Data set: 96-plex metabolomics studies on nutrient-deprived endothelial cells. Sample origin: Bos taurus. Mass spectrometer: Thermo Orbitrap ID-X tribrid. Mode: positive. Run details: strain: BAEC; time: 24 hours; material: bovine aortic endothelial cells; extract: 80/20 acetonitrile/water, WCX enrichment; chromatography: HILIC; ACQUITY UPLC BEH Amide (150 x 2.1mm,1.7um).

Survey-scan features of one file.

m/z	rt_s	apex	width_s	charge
240.261	643	2.3e5	9	-
238.267	643	1.8e5	13	-
236.254	643	1.0e5	27	-
242.280	643	9.7e4	8	-
217.151	643	1.8e5	6	-
295.343	644	3.0e5	9	-
296.324	644	2.2e5	19	-
295.351	644	2.2e5	8	-
292.302	644	1.4e5	9	-
300.301	644	1.1e5	11	-
242.274	644	3.7e5	9	-
237.282	644	1.3e5	8	-
214.233	645	8.7e5	8	-
217.236	645	8.1e5	9	-
217.249	645	6.6e5	6	-
217.230	645	6.5e5	5	-
214.239	645	6.2e5	8	-
212.244	645	3.3e5	13	-
213.214	645	2.9e5	9	-
294.314	646	1.6e5	11	-
295.318	646	1.5e5	27	-
245.302	646	4.5e5	9	-
239.255	646	1.1e5	9	-
214.230	646	8.9e5	8	-
214.215	646	8.7e5	8	1
210.208	646	8.2e5	9	-
211.214	646	8.1e5	9	1
213.224	646	7.5e5	8	-
214.217	646	5.5e5	9	1
214.220	646	5.5e5	9	-
210.195	646	4.2e5	9	-
213.250	646	3.5e5	14	-
215.236	646	3.2e5	8	-
210.187	646	2.9e5	8	-
210.211	646	1.1e5	8	-
295.344	647	2.2e5	6	1
298.362	647	2.1e5	8	-
294.312	647	1.1e5	22	-
293.306	647	1.0e5	20	-
244.283	647	9.7e5	11	-
